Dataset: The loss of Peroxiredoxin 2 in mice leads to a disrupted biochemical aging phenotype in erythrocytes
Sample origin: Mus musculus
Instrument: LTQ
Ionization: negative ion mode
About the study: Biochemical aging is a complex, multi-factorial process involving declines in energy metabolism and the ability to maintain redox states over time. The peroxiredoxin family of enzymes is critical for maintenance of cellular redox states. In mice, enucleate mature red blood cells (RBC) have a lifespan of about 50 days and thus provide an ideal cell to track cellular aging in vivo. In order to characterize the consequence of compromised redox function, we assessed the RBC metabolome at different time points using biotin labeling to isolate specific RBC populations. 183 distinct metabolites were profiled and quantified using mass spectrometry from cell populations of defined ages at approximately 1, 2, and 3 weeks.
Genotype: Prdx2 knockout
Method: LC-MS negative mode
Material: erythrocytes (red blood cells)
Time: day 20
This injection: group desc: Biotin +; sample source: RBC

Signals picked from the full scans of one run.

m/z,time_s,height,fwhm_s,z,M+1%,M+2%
406.2,333,1.7e4,2,-,-,-
328.8,333,1.5e4,2,-,-,-
846.2,334,2.8e4,8,-,-,-
649.6,334,1.7e4,7,-,-,-
205.2,334,6.2e5,2,1,17,2
339.3,334,4.2e4,2,1,24,-
524.2,334,3.6e4,2,1,25,-
860.1,334,3.4e4,7,-,-,-
859.0,334,2.3e4,6,-,-,-
295.4,334,1.4e4,3,-,-,-
760.6,335,2.7e4,14,1,58,-
883.4,335,2.2e4,3,-,-,-
377.7,335,1.5e4,1,-,-,-
500.3,335,7.6e4,2,1,33,-
832.6,335,5.1e4,10,-,-,-
406.5,335,2.1e4,3,1,34,-
871.2,335,2.0e4,18,1,51,-
314.5,336,2.9e4,2,-,-,-
151.1,336,1.4e4,14,-,-,-
106.1,336,3.0e4,2,-,-,-
405.5,336,2.0e4,16,-,-,-
476.4,336,1.7e4,2,-,-,-
847.9,336,1.5e4,4,1,45,-
835.5,336,1.4e4,3,-,-,-
831.5,336,6.3e4,11,-,-,-
311.4,336,3.3e4,3,-,-,-
846.4,336,3.0e4,4,-,-,-
870.2,336,3.0e4,12,-,-,-
861.1,336,2.9e4,5,-,-,-
858.0,336,2.7e4,11,-,-,-
845.3,336,2.0e4,8,-,-,-
392.6,336,1.7e4,4,-,-,-
847.3,337,4.0e4,9,-,-,-
764.4,337,2.4e4,3,-,-,-
882.1,337,1.7e4,2,-,-,-
416.3,337,5.2e4,3,-,-,-
884.1,337,5.0e4,6,-,-,-
379.5,337,4.4e4,3,-,-,-
380.3,337,3.9e4,4,-,-,-
658.9,337,3.1e4,2,-,-,-
